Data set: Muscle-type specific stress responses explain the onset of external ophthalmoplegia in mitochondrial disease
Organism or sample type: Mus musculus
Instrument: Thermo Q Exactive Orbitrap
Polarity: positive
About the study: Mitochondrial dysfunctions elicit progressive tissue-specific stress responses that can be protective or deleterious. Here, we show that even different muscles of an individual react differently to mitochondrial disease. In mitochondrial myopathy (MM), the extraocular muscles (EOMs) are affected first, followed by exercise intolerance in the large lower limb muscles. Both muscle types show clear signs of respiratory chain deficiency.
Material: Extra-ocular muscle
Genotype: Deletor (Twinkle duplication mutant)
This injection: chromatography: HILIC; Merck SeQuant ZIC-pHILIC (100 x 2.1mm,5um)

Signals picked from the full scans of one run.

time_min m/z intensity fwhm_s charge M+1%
12.47 130.050 1.7e5 14 - -
12.47 668.823 1.6e5 15 - -
12.47 424.960 1.3e5 11 - -
12.47 288.944 1.0e5 12 - -
12.48 305.001 1.7e6 12 1 9
12.48 349.062 1.3e6 9 1 11
12.48 326.983 8.0e5 11 1 14
12.48 393.026 4.4e5 9 - -
12.48 261.037 4.0e5 13 - -
12.48 225.016 2.4e5 9 - -
12.48 314.903 2.3e5 27 - -
12.48 243.027 2.3e5 11 - -
12.48 472.966 2.2e5 9 - -
12.48 168.938 2.1e5 26 - -
12.48 508.847 1.7e5 27 - -
12.48 263.087 1.5e5 12 - -
12.48 689.210 1.4e5 18 - -
12.48 168.954 1.3e5 14 - -
12.48 176.165 1.3e5 28 - -
12.48 494.947 1.1e5 13 - -
12.48 455.026 1.1e5 8 - -
12.48 346.028 1.1e5 11 - -
12.48 482.822 1.1e5 26 - -
12.48 491.002 1.0e5 5 - -
12.48 266.962 9.2e4 6 - -
12.48 432.947 8.9e4 11 - -
12.48 144.138 8.3e4 26 - -
12.50 371.044 7.9e5 12 1 13
12.50 148.060 7.5e5 11 - -
12.50 278.064 4.0e5 12 - -
12.50 206.941 3.4e5 11 - -
12.50 202.922 3.4e5 54 - -
12.50 169.949 2.5e5 38 - -
12.50 348.965 1.8e5 12 - -
12.50 62.984 1.8e5 15 - -
12.50 228.922 1.8e5 12 - -
12.50 606.823 1.6e5 18 - -
12.50 64.015 1.5e5 5 - -
12.50 350.156 1.2e5 9 - -
12.50 560.990 1.2e5 8 - -
12.50 477.007 1.1e5 7 - -
12.50 578.929 1.1e5 5 - -
12.50 552.810 9.8e4 20 - -
12.50 403.886 9.6e4 18 - -
12.50 402.977 8.1e4 9 - -
12.50 74.099 7.8e4 9 - -
12.50 549.868 7.8e4 28 - -
12.52 526.883 1.3e6 30 1 10
12.52 486.865 8.0e5 27 - -
12.52 268.893 2.8e5 38 - -
12.52 292.908 1.6e5 41 - -
12.52 319.904 1.3e5 21 - -
12.52 287.087 1.3e5 12 - -
12.52 240.033 9.9e4 47 - -
12.52 127.039 9.5e4 12 - -
12.54 212.936 2.0e6 38 1 4
12.54 464.883 1.1e6 27 1 7
12.54 150.091 8.0e5 18 - -
12.54 424.864 6.2e5 27 - -
12.54 446.846 5.6e5 29 - -
12.54 358.892 4.8e5 30 - -
12.54 632.847 4.2e5 25 1 12
12.54 570.847 3.4e5 25 - -
12.54 716.829 2.0e5 21 - -
12.54 398.840 1.8e5 28 - -
12.54 341.885 1.8e5 28 - -
12.54 190.954 1.7e5 32 - -
12.54 388.983 1.1e5 12 - -
12.54 157.084 1.1e5 41 - -
12.54 227.100 9.4e4 14 - -
12.54 684.254 9.4e4 26 - -
12.54 398.885 9.1e4 30 - -
12.56 380.874 1.5e6 26 1 5
12.56 442.901 4.2e5 32 - -
12.56 654.828 1.2e5 18 - -
12.56 249.082 1.0e5 13 - -
12.56 374.857 8.2e4 25 - -
12.58 59.061 1.9e6 13 - -
12.58 104.008 4.0e5 50 - -
12.58 112.087 3.3e5 195 - -
12.58 694.847 2.6e5 26 - -
12.58 205.118 1.5e5 12 - -
12.58 128.968 1.3e5 8 - -
12.58 118.090 1.3e5 34 - -
12.58 143.118 1.2e5 18 - -
12.58 298.923 1.2e5 18 - -
12.58 667.082 1.1e5 11 - -
12.58 199.180 1.1e5 12 - -
12.60 402.882 1.7e6 29 - -
12.60 307.083 3.7e5 12 2 45
12.60 635.141 3.5e5 11 1 25
12.60 275.914 3.1e5 32 - -
12.60 58.065 2.3e5 12 - -
12.60 657.123 2.2e5 12 1 37
12.60 137.984 1.7e5 93 - -
12.60 381.904 1.2e5 21 - -
12.60 778.828 1.0e5 30 - -
12.60 592.828 9.0e4 25 - -
12.60 320.904 8.1e4 27 - -
12.62 274.936 1.3e6 38 1 6
12.62 613.159 7.3e5 13 1 22
12.62 297.922 2.1e5 32 - -
12.62 56.050 2.0e5 243 - -
12.62 486.839 1.6e5 23 - -
12.62 701.085 1.1e5 9 - -
12.62 358.880 7.7e4 38 - -
12.64 59.061 1.8e6 6 - -
12.64 208.939 8.3e5 39 - -
12.64 548.865 8.1e5 28 - -
12.64 186.944 2.2e5 50 - -
12.64 276.915 2.0e5 30 - -
12.64 118.082 1.2e5 15 - -
12.64 120.972 1.2e5 39 - -
12.64 128.944 1.1e5 14 - -
12.66 144.927 1.1e6 11 - -
12.66 215.125 2.1e5 52 - -
12.66 170.950 1.8e5 40 - -
12.66 308.886 1.5e5 34 - -
12.66 118.082 1.5e5 20 - -
12.66 679.104 1.3e5 14 - -
12.66 342.886 1.2e5 23 - -
12.66 416.851 9.1e4 32 - -
12.68 203.184 9.2e4 67 - -
12.70 273.167 1.3e5 43 - -
12.72 150.128 1.5e5 27 - -
12.72 128.940 1.1e5 8 - -
12.74 242.642 4.3e5 13 2 24
12.74 58.065 1.8e5 8 - -
12.74 168.940 1.5e5 11 - -
12.74 226.936 1.4e5 39 - -
12.76 59.061 1.8e6 20 - -
12.76 104.071 1.0e6 11 - -
12.76 122.006 1.1e5 45 - -
12.78 61.040 4.6e5 152 - -
12.82 162.929 2.1e5 71 - -
12.84 212.212 1.7e5 101 - -
12.84 128.961 1.3e5 4 - -
12.84 480.857 9.6e4 22 - -
12.84 239.089 8.0e4 49 - -
12.86 128.958 4.7e5 11 - -
12.86 128.960 2.3e5 13 - -
12.86 128.963 8.4e4 20 - -
12.88 128.949 5.3e5 8 - -
12.88 203.956 1.5e5 54 - -
12.93 542.857 1.5e5 19 - -
12.97 356.856 3.2e5 25 - -
12.97 396.848 8.9e4 28 - -
12.99 292.882 8.5e4 17 - -
13.01 290.884 9.6e5 25 - -
13.01 312.892 3.3e5 25 - -
13.01 202.886 2.3e5 22 - -
13.01 242.878 2.3e5 25 - -
13.01 58.065 2.1e5 15 - -
13.01 418.856 1.2e5 20 - -
13.01 224.912 1.2e5 24 - -
13.01 360.012 1.1e5 9 - -
13.01 564.838 7.9e4 18 - -
13.03 250.892 1.1e6 26 1 3
13.03 220.896 2.8e5 21 - -
13.03 338.030 1.9e5 11 - -
13.03 396.874 1.4e5 22 - -
13.05 334.874 2.7e5 25 - -
13.05 228.910 2.2e5 28 - -
13.05 84.911 1.3e5 41 - -
13.05 282.871 1.3e5 21 - -
13.07 268.902 1.9e5 27 - -
13.07 290.910 8.5e4 21 - -
13.11 118.082 1.1e5 21 - -
13.11 218.896 9.4e4 24 - -
13.11 252.890 9.1e4 25 - -
13.11 144.921 7.9e4 24 - -
13.13 180.904 5.3e5 28 - -
13.13 82.053 4.7e5 12 - -
13.15 260.197 2.7e5 14 - -
13.15 372.830 1.3e5 15 - -
13.17 306.858 3.8e5 24 - -
13.17 58.065 1.8e5 7 - -
13.17 204.913 1.5e5 9 - -
13.17 326.851 9.7e4 8 - -
13.19 164.921 5.1e5 11 - -
13.19 142.939 5.0e5 11 - -
13.19 220.887 2.6e5 9 - -
13.19 183.965 1.8e5 9 - -
13.19 286.859 1.7e5 11 - -
13.19 258.852 1.3e5 20 - -
13.19 350.848 1.2e5 18 - -
13.21 180.894 6.5e5 9 - -
13.21 196.868 5.6e5 11 - -
13.21 158.913 5.1e5 11 - -
13.21 205.155 2.1e5 17 - -
13.21 302.833 1.6e5 11 - -
13.21 118.091 1.3e5 26 - -
13.21 342.825 9.4e4 9 - -
13.21 198.867 7.8e4 9 - -
13.23 266.866 7.3e5 25 - -
13.23 236.861 2.2e5 12 - -
13.23 218.860 1.9e5 22 - -
13.23 318.807 1.1e5 11 - -
13.23 144.934 9.2e4 8 - -
13.25 328.866 2.0e5 22 - -
